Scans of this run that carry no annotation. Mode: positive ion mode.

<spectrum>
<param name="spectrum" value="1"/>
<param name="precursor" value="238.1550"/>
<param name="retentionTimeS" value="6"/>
<mz>221.1407 221.1052 220.1198 196.9075 196.1333 196.0989 179.1463 179.0721 178.0998 160.0249 155.0756 154.0918 154.0527 137.0982 137.0661 137.0285 136.0462 127.0817 125.1003 113.0331 112.0454 109.0362 99.9753 98.9725 89.1102 88.1092 87.0393 84.0796</mz>
<intensity>28.87 4.42 4.67 22.82 43.35 24.49 7.49 11.00 7.00 5.97 11.55 13.02 16.49 5.12 4.71 13.10 8.16 5.32 4.69 5.95 9.44 7.67 6.12 15.48 5.12 100.00 7.02 25.66</intensity>
</spectrum>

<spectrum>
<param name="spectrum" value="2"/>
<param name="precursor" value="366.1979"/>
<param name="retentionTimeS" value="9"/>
<mz>366.1966 349.2962 349.2304 349.1964 349.1645 324.1981 307.2280 287.9293 283.1353 282.1808 279.1779 279.0931 265.1210 264.1707 223.1092 201.0451 200.0117 195.1189 181.0550 139.0184 88.1132</mz>
<intensity>44.51 4.33 3.02 1.01 1.41 7.95 1.13 1.28 2.17 5.70 1.62 100.00 1.75 1.05 5.79 7.02 1.37 1.65 1.30 2.67 37.08</intensity>
</spectrum>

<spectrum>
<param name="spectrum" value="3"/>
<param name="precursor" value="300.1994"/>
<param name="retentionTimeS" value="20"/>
<mz>283.2517 283.2213 283.1634 283.1071 283.0471 282.1896 282.1625 265.2403 265.2039 265.1674 265.1307 265.0907 247.2317 239.1375 237.1767 195.1125 187.9935 186.9924 177.1037 133.0807 130.9351 121.0954 121.0602 112.0728 102.1245 100.1079 89.0563 88.1095</mz>
<intensity>5.60 1.31 100.00 3.26 1.36 2.93 1.63 1.84 2.37 6.74 2.10 1.89 1.37 1.75 2.19 2.08 1.33 1.50 7.61 12.83 1.77 1.39 1.28 1.23 2.06 3.07 10.86 6.61</intensity>
</spectrum>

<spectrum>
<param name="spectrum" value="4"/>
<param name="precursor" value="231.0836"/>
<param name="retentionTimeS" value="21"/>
<mz>231.0845 214.1040 213.1673 195.1637 195.1539 187.0330 171.0679 171.0574 167.1581 166.1615 154.0902 150.1367 149.0182 148.9811 141.0030 135.0013 122.1063 110.1035 107.9697 105.0294 88.9805 83.0870 81.0724 77.0425 76.9960 69.0731 68.0569 62.9839</mz>
<intensity>95.94 30.01 100.00 11.94 36.67 42.25 21.24 6.71 15.47 8.81 4.24 4.04 69.18 3.13 6.09 5.96 9.45 3.59 24.86 61.81 11.29 3.12 4.62 11.25 4.50 4.26 2.82 3.39</intensity>
</spectrum>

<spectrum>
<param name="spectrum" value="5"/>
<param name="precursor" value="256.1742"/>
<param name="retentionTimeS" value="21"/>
<mz>256.1704 239.1479 239.1230 238.1722 238.1417 203.1102 195.9914 195.9540 195.1187 187.9932 177.1150 174.1149 174.0862 174.0212 173.1479 173.0745 172.9854 163.0844 163.0741 154.9758 151.0928 138.0953 133.0879 127.0884 105.0356 95.0840 89.0610 59.0488</mz>
<intensity>6.20 100.00 4.00 4.11 3.08 3.79 3.73 5.82 4.41 4.56 1.33 4.39 3.01 1.54 1.31 1.75 1.75 2.12 6.76 5.71 2.04 3.13 13.76 3.75 4.60 4.31 11.82 1.28</intensity>
</spectrum>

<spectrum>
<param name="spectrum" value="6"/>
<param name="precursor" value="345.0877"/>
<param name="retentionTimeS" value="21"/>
<mz>345.0898 328.2029 328.0789 327.2131 263.0862 263.0203 262.9816 262.1490 186.9942 181.0878 181.0226 180.9778 104.9932 89.0620</mz>
<intensity>3.95 7.26 2.46 1.47 1.02 2.87 100.00 2.07 1.17 1.06 8.48 4.71 23.82 1.15</intensity>
</spectrum>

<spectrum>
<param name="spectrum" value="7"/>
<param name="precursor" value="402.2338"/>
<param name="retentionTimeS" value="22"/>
<mz>385.2405 367.2830 342.1324 320.2095 320.1337 320.0542 320.0334 319.1516 319.1080 314.1854 307.0996 292.2021 289.1550 282.1359 268.9936 260.1241 256.1143 238.1201 238.0870 232.0862 222.1201 218.0894 215.1345 215.0910 208.0894 198.9748 186.9911 104.9955</mz>
<intensity>47.40 46.28 22.35 27.01 16.22 52.09 16.20 21.58 21.58 53.52 15.88 64.53 15.41 100.00 44.58 21.91 19.33 23.30 22.63 18.39 27.00 35.67 17.71 22.14 13.07 19.16 16.52 23.20</intensity>
</spectrum>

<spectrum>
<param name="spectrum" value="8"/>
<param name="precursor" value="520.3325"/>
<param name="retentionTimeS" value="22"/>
<mz>520.3278 503.3066 485.2890 460.2256 449.1714 438.2316 438.1452 415.2445 392.1381 378.1240 356.1542 356.1390 355.9889 355.1392 309.1906 296.1191 288.1592 277.2002 274.1393 268.9995 232.0934 221.1476 203.1101 186.9950 177.1151 159.0842 133.0860 89.0613</mz>
<intensity>100.00 28.20 1.03 3.52 1.48 2.60 8.65 0.79 1.23 2.80 1.96 3.27 1.03 1.32 1.09 1.34 3.02 0.91 11.57 2.55 0.95 1.03 1.00 1.69 2.38 1.45 5.11 2.38</intensity>
</spectrum>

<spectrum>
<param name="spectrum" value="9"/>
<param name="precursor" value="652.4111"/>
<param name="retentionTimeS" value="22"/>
<mz>652.4050 635.3943 635.3683 592.4789 592.2728 592.2522 591.3766 591.3543 570.0149 528.1831 488.0919 423.1351 409.1655 406.2018 294.1693 288.1494 268.9924 266.1704 186.9911 177.1262 177.1156 133.0860 133.0811 89.0596</mz>
<intensity>100.00 12.34 9.88 5.46 2.43 0.61 1.21 1.82 4.17 1.72 1.10 1.03 28.86 2.01 1.28 4.44 1.23 2.44 1.70 0.99 1.49 1.15 0.86 2.24</intensity>
</spectrum>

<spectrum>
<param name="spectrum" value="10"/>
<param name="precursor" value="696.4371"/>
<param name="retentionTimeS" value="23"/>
<mz>696.4355 679.5200 679.4924 679.4113 671.3237 636.2754 636.2363 636.1846 614.4163 614.3586 453.3795 453.3630 392.1367 368.1436 299.0038 288.1485 268.9998 232.0856 133.0857</mz>
<intensity>100.00 4.11 1.03 18.51 1.02 6.96 1.99 0.99 0.98 1.95 2.52 0.84 3.91 1.51 2.05 2.01 2.91 1.20 2.96</intensity>
</spectrum>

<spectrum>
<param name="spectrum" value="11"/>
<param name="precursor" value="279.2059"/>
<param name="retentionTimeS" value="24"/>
<mz>279.2065 262.1521 221.1206 220.1044 219.1222 219.0922 219.0538 219.0131 206.1171 205.0835 201.0473 196.0626 188.1082 178.1248 177.0092 173.0486 159.0326 158.9974 149.0234 145.0883 140.0709 123.1180 121.0302 98.9764 81.0725 67.0578 58.0671 54.9884</mz>
<intensity>100.00 1.07 1.60 0.86 2.33 5.33 7.34 2.31 32.74 2.35 11.98 1.86 1.31 3.33 1.32 1.47 18.60 15.78 22.05 1.20 5.11 8.88 1.58 31.71 2.24 1.62 0.94 0.83</intensity>
</spectrum>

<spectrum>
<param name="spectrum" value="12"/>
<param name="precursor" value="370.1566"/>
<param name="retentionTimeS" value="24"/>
<mz>370.1606 353.2421 335.2089 310.1371 288.1540 269.1801 233.0693 88.1114</mz>
<intensity>26.66 1.50 3.29 2.46 100.00 1.31 1.42 2.55</intensity>
</spectrum>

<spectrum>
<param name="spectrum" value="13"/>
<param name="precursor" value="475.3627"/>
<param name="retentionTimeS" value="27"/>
<mz>475.3607 473.7768 387.1800 376.2581 302.1850 293.1865 100.1128 89.1166 89.0790 88.1133 88.0779 83.0866</mz>
<intensity>100.00 1.00 1.42 96.39 3.76 1.68 8.63 17.93 1.13 68.95 3.18 1.35</intensity>
</spectrum>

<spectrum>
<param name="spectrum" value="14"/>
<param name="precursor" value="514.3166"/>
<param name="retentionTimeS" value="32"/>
<mz>514.3151 512.6733 415.2108 281.1352 139.1201 135.0800 119.0858 100.1135 83.0876</mz>
<intensity>100.00 0.54 16.60 1.37 0.55 1.81 6.51 12.46 1.11</intensity>
</spectrum>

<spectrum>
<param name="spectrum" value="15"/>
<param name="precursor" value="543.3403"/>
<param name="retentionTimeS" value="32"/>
<mz>507.1173 485.1385 483.0887 437.1850 425.1223 409.1583 168.1480 157.1698 157.1304 157.1012 157.0910 140.1622 140.1419 129.1391 129.1033 129.0991 126.0699 58.0694</mz>
<intensity>1.23 3.61 12.02 33.57 4.51 100.00 5.67 89.84 6.17 2.74 2.06 1.29 12.30 4.35 2.80 2.40 3.07 2.08</intensity>
</spectrum>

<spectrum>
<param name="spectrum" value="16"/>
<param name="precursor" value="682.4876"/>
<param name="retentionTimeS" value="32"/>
<mz>682.4868 438.1925 437.1877 410.1711 409.1587 404.2121 398.2441 387.1882 307.2379 296.2198 279.0894 234.1487</mz>
<intensity>65.33 2.37 1.26 2.90 10.03 2.73 2.71 2.08 100.00 3.37 2.75 6.71</intensity>
</spectrum>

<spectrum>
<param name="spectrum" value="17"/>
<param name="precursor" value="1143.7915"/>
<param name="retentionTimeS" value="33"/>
<mz>1143.7810 768.5336 751.5068 393.2846 376.2581</mz>
<intensity>31.62 100.00 30.05 89.84 53.52</intensity>
</spectrum>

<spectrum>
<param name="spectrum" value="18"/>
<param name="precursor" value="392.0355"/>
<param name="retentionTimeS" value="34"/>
<mz>376.2607 375.3267 375.2720 375.2502 375.2397 374.2440 357.2794 357.2247 331.9807 308.2103 308.1844 302.8888 286.8973 271.9920 271.9446 229.1838 207.1037 167.0354 167.0300 150.0285 149.0262 121.0229 107.0851 107.0508 102.1269 88.1118 57.0752</mz>
<intensity>100.00 9.74 3.24 18.99 39.62 30.79 6.33 3.16 6.10 5.88 8.82 5.83 8.51 2.76 20.12 5.07 14.47 10.82 6.49 33.84 63.96 1.84 1.73 3.46 1.69 11.45 3.80</intensity>
</spectrum>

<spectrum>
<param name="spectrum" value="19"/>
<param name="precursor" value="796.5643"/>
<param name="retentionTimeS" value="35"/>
<mz>796.5690 421.3173 410.1652 409.1616 376.2591</mz>
<intensity>7.52 63.38 100.00 94.19 25.49</intensity>
</spectrum>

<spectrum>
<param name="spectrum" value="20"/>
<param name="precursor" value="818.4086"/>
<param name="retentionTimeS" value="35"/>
<mz>818.4037 432.2377 415.2114 404.2064 397.1977 387.1796 295.1168 281.1377 267.1227 135.0804 121.0657 119.0857 105.0717</mz>
<intensity>44.17 56.01 100.00 18.88 2.15 29.81 1.47 5.36 2.08 2.76 1.09 11.05 1.66</intensity>
</spectrum>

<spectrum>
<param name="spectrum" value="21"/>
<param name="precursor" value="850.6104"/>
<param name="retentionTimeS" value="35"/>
<mz>850.6110 790.4658 475.3635 415.2143 376.2589</mz>
<intensity>15.17 3.07 100.00 1.02 15.20</intensity>
</spectrum>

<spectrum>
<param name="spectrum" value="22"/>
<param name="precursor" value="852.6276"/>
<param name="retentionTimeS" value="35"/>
<mz>852.6249 477.3786 476.3650 475.3637 438.1972 437.1940 102.1293</mz>
<intensity>10.62 100.00 5.39 2.60 25.02 24.18 3.31</intensity>
</spectrum>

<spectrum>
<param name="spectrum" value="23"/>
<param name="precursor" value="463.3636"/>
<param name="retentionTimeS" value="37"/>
<mz>463.3634 376.2602 302.1864 88.1140</mz>
<intensity>100.00 17.70 0.83 74.02</intensity>
</spectrum>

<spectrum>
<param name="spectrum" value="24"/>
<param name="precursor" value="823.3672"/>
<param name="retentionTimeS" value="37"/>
<mz>823.3635 437.1924 409.1611</mz>
<intensity>29.96 100.00 26.37</intensity>
</spectrum>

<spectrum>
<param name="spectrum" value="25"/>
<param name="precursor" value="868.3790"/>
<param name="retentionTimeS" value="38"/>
<mz>493.3814 493.3449 492.3856 491.4112 478.3806 477.3889 477.3673 454.1705 453.1667 451.7131 438.2014 437.1903</mz>
<intensity>4.21 3.63 1.31 2.36 1.81 2.28 2.76 91.70 100.00 1.51 3.47 3.55</intensity>
</spectrum>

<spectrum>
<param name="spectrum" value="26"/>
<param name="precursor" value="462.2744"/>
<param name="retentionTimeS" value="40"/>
<mz>462.2777 445.2650 445.2299 445.2147 445.1171 417.2211 416.2224 416.2028 415.2241 375.2438 363.3023 341.0108 296.1358 283.1457 282.1432 220.9667 202.9635 137.0883 136.0859 135.0819 133.0679 130.0571 121.0920 120.0901 119.0865 107.0869 87.0987 83.0516</mz>
<intensity>100.00 0.64 1.51 1.06 2.34 43.92 3.70 1.41 0.77 0.73 0.72 2.56 0.87 1.65 2.37 1.12 1.77 1.55 3.19 3.98 0.81 0.86 4.07 9.34 14.79 1.41 0.63 0.69</intensity>
</spectrum>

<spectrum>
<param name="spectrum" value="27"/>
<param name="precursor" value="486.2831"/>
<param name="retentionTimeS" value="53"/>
<mz>486.2828 484.7335 469.1969 451.3670 412.0574 411.0522 387.1795 267.1219 260.0347 230.2456 105.0731 100.1123 88.1143 83.0870</mz>
<intensity>100.00 0.89 1.10 0.86 2.06 0.82 4.92 0.99 0.65 1.08 1.72 14.15 5.03 1.88</intensity>
</spectrum>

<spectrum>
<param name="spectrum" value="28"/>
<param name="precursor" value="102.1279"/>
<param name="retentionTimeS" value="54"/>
<mz>102.1295 60.0839 60.0479 59.9014 58.0693 57.0733</mz>
<intensity>100.00 28.42 61.04 0.65 1.04 0.80</intensity>
</spectrum>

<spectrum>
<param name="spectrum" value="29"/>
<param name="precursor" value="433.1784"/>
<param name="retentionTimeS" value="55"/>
<mz>433.1777 416.2786 416.2700 416.2174 414.8352 397.0165 388.1829 373.1858 373.1381 372.9827 360.2519 354.8837 326.8608 310.9604 310.8851 281.1373 268.1280 256.9588 184.0806 136.0846 135.0826 121.0642 120.0868 119.0864 105.0649 104.0562 88.1155 59.0625</mz>
<intensity>29.20 10.38 4.29 100.00 4.29 3.15 25.56 3.05 4.06 5.08 4.99 6.27 4.75 2.78 9.28 4.71 3.45 2.53 2.85 6.34 11.11 2.51 11.53 32.25 4.68 2.15 4.44 3.50</intensity>
</spectrum>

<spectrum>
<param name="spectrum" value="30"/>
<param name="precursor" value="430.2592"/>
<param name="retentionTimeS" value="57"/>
<mz>413.2495 413.2280 395.2983 395.1945 350.3339 350.3167 333.3027 269.2655 230.2513 132.1375 102.1305 100.1128 88.1137</mz>
<intensity>4.18 6.27 4.09 4.09 3.85 1.93 16.91 10.13 18.74 7.10 9.88 3.09 100.00</intensity>
</spectrum>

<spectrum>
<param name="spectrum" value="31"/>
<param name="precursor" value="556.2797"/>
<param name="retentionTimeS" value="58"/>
<mz>556.2820 539.4213 511.2210 495.1970 457.2650 433.1962 433.1746 411.1605 398.1714 393.1450 380.1508 380.1301 371.2308 333.1423 333.1249 293.0918 257.1341 230.2488 221.1443 215.0443 177.1129 161.1365 133.0879 119.0866 100.1176 89.0633</mz>
<intensity>63.96 2.58 100.00 1.48 1.90 4.16 5.25 1.80 3.55 26.83 2.38 1.73 17.54 1.22 3.65 1.52 3.20 8.42 1.32 4.42 2.13 1.97 4.48 4.31 1.10 1.45</intensity>
</spectrum>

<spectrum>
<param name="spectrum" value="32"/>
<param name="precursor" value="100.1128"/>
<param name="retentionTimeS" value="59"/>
<mz>100.1145 83.0880 59.0719 58.0706 58.0663 55.0579 53.0411</mz>
<intensity>89.16 80.52 1.62 1.01 1.61 100.00 4.96</intensity>
</spectrum>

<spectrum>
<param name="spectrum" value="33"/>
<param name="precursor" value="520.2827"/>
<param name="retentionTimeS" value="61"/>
<mz>520.2873 503.2976 479.3286 460.0694 459.9816 400.0267 399.9843 177.1138 88.1123</mz>
<intensity>100.00 25.61 11.11 8.16 8.16 5.07 12.68 6.75 33.59</intensity>
</spectrum>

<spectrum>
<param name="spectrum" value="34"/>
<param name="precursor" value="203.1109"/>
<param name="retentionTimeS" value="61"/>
<mz>146.0685 143.0643 143.0519 143.0346 102.1254 102.0862 101.9779 101.9468 101.0084 83.0095 82.9982 60.0494</mz>
<intensity>5.24 28.52 100.00 25.93 8.76 13.13 4.38 6.57 79.05 31.59 52.20 6.72</intensity>
</spectrum>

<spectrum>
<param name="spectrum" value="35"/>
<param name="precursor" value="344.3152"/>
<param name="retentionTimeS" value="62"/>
<mz>344.3122 327.1992 327.1863 327.0763 327.0308 327.0062 309.2734 303.1386 299.2744 299.1719 284.1574 251.0470 250.9996 243.0012 233.0333 229.0990 228.1095 228.0882 215.0259 174.9919 168.0579 164.0754 153.0662 152.0630 98.9848 89.0571 88.1131 77.0407</mz>
<intensity>14.37 5.64 2.94 100.00 2.86 40.28 1.43 1.41 2.11 1.05 1.71 7.24 18.13 1.90 4.52 3.01 1.23 1.23 6.74 17.96 1.03 1.04 3.93 5.01 21.85 1.15 3.00 1.07</intensity>
</spectrum>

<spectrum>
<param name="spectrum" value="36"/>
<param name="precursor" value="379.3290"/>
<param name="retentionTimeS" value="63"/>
<mz>379.3310 362.3365 343.2119 319.1386 319.0064 318.9928 306.2569 306.2375 295.2156 278.2464 275.0121 258.9646 258.9558 257.9661 257.0051 256.9613 240.1890 236.1690 214.9548 198.9612 196.9417 152.0538 123.1326 123.1135 101.1141 100.1117 83.0873 81.0755</mz>
<intensity>100.00 1.36 1.76 3.40 2.76 2.46 2.08 15.25 1.23 1.19 1.58 2.95 2.10 1.91 3.81 1.85 2.95 3.11 16.93 1.68 2.64 1.17 1.72 4.30 8.23 12.43 2.82 1.50</intensity>
</spectrum>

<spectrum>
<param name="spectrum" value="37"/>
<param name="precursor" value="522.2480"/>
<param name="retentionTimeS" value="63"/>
<mz>522.2448 505.2202 462.1774 399.1534 385.1774 385.1638 265.1090 244.2594 185.0991 184.0735 132.1395 129.0532 119.0486 105.0684 88.1109</mz>
<intensity>54.49 100.00 5.44 10.11 6.20 19.51 10.30 8.40 7.75 6.86 2.91 3.95 10.00 15.97 4.15</intensity>
</spectrum>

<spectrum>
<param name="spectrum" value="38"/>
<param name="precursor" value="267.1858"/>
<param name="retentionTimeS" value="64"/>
<mz>250.1147 249.1848 211.1101 169.1019 155.0480 125.1003 98.9845 80.9752</mz>
<intensity>2.52 3.14 19.90 2.07 16.17 1.78 100.00 4.76</intensity>
</spectrum>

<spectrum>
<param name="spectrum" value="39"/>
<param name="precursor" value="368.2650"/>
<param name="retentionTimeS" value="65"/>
<mz>351.2992 351.2714 351.2034 351.1584 333.2682 277.0793 274.2781 274.2640 264.0640 221.0951 193.1252 143.0856 115.0564 102.1291 100.1138 90.1191 89.1167 88.1141 55.0596</mz>
<intensity>6.32 9.49 9.49 6.10 9.24 5.62 27.94 5.59 2.74 2.51 7.03 2.02 1.81 58.69 7.60 14.41 16.39 100.00 1.25</intensity>
</spectrum>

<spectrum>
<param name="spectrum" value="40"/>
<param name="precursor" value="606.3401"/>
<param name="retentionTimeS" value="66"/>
<mz>606.3372 604.4187 550.2650 547.2128 526.4274 509.4086 509.3796 507.7913 443.3250 424.1245 367.2004 367.1848 88.1136 59.0630</mz>
<intensity>100.00 1.90 5.30 6.19 13.77 4.95 0.87 0.87 1.63 1.20 1.92 1.48 12.11 0.60</intensity>
</spectrum>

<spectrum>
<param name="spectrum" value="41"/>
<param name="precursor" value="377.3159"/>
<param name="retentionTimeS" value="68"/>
<mz>377.3156 321.0663 317.0552 317.0279 316.9890 304.2253 303.1983 294.2011 276.2347 261.0453 257.1086 256.9646 256.1789 238.1784 214.9541 123.1166 98.9776</mz>
<intensity>47.63 1.04 1.03 5.84 2.72 11.97 2.02 1.55 1.50 4.94 1.03 100.00 1.24 1.65 4.00 2.45 2.77</intensity>
</spectrum>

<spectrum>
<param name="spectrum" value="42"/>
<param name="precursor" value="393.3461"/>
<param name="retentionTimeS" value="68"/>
<mz>393.3499 376.2599 320.2604 302.1888 293.1897 292.2034 275.1723 254.2145 209.1272 123.1175</mz>
<intensity>22.06 100.00 4.50 4.96 2.80 2.32 1.57 1.09 1.54 1.39</intensity>
</spectrum>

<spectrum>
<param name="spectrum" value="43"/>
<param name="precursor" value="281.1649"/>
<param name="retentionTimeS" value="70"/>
<mz>281.1647 263.2325 245.2248 207.0906 206.0840 205.0858 193.1591 161.0319 160.9888 159.0311 151.0280 150.0258 149.0214 133.1079 127.0860 123.1204 123.0341 122.0322 121.0288 100.9716 98.9765 95.0858 93.0337 88.1158 81.0688 67.0569 58.0787 57.0735</mz>
<intensity>49.00 6.66 4.01 11.00 8.92 4.53 3.66 4.01 3.34 2.66 100.00 70.46 58.84 5.47 4.16 2.93 3.80 2.91 7.91 2.65 3.67 2.83 4.32 2.97 5.22 2.59 2.81 6.37</intensity>
</spectrum>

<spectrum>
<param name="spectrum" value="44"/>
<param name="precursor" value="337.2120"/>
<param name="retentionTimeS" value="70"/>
<mz>337.2134 318.9868 295.1697 279.0927 277.0037 258.9544 256.9619 254.1472 238.1555 236.1356 216.9488 214.9584 168.0999 137.1265 127.0858 98.9766 59.0628</mz>
<intensity>53.96 3.06 4.42 12.89 5.71 5.52 6.87 1.37 8.60 1.32 18.58 6.29 3.34 1.00 1.93 3.41 100.00</intensity>
</spectrum>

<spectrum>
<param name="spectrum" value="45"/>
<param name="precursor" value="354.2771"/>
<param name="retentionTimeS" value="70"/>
<mz>354.2809 337.2690 337.2230 319.2704 319.2515 302.0977 296.1465 294.2066 294.0626 294.0202 271.9308 252.1721 151.0479 143.1047 141.0614 103.0752 100.1144 90.0546 88.1130 87.0386 84.0823 74.0947</mz>
<intensity>52.78 2.03 12.18 5.93 3.95 3.84 3.81 9.48 1.90 7.58 1.82 7.03 2.72 2.65 3.94 5.61 7.75 2.10 100.00 2.06 3.04 2.85</intensity>
</spectrum>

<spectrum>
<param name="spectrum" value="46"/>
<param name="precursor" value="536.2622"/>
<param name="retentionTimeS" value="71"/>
<mz>536.2607 527.9122 519.2908 519.2421 519.1429 503.1144 414.9499 413.1532 399.1746 397.1625 281.0456 279.1235 211.2302 184.0726 147.0743 133.0649 129.0575 119.0545 105.0701</mz>
<intensity>61.62 2.32 1.15 100.00 1.15 3.40 2.06 6.16 11.60 1.01 16.08 21.14 2.20 4.79 2.45 7.49 6.31 1.10 21.14</intensity>
</spectrum>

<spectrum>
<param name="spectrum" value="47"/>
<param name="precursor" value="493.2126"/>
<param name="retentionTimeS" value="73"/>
<mz>493.2128 476.3241 476.2989 420.2455 419.2320 415.1631 413.3201 375.1402 372.9771 364.1898 364.1668 363.1871 310.8818 308.1201 297.0838 252.0468 251.0450 215.0500 175.0324 119.0833 102.1299 88.1131 83.0524 83.0463</mz>
<intensity>100.00 2.47 17.31 5.80 1.16 10.80 5.76 17.94 2.19 2.16 7.57 11.87 2.00 2.98 0.98 3.60 2.69 4.98 0.75 8.03 5.52 1.59 1.29 1.55</intensity>
</spectrum>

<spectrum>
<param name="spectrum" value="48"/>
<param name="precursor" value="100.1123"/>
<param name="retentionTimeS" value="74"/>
<mz>100.1142 83.0874 59.0678 58.0681 55.0577 54.8931 53.0432</mz>
<intensity>82.81 76.61 1.84 2.13 100.00 1.38 3.92</intensity>
</spectrum>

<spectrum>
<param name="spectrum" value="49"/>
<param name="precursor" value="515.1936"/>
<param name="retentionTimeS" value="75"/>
<mz>515.1876 390.9752 101.1085 100.1128</mz>
<intensity>100.00 1.67 0.85 1.69</intensity>
</spectrum>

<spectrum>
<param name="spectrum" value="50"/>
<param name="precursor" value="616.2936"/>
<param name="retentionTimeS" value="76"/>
<mz>616.2963 599.2252 557.1840 557.1652 557.1423 498.1672 496.1201 88.1132</mz>
<intensity>100.00 14.33 4.61 10.64 1.54 1.45 2.90 12.17</intensity>
</spectrum>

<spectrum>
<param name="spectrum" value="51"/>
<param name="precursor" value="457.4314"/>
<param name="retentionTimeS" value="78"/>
<mz>457.4338 440.2977 440.2725 439.3372 439.1922 439.0961 423.2401 422.2650 399.2222 397.2765 397.2264 397.1743 397.1161 374.1739 370.3300 352.3186 337.2038 319.1954 317.9056 311.1143 296.1884 291.0973 173.0395 133.0998 102.1266 100.1135 88.1134 59.0636</mz>
<intensity>100.00 2.20 3.66 1.46 6.58 2.19 3.59 1.43 4.88 6.26 6.95 2.09 7.65 4.05 2.69 3.93 35.23 6.85 1.87 1.85 5.40 2.38 2.29 1.61 5.29 5.24 72.36 9.66</intensity>
</spectrum>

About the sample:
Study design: Lipidomics of plasma, kidney, sciatic nerve and retina from control (db/m) and diabetic (db/db) mice. The study compares diabetic with control animals within each tissue to look at microvascular complications.
Run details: run type: pooled QC
Title: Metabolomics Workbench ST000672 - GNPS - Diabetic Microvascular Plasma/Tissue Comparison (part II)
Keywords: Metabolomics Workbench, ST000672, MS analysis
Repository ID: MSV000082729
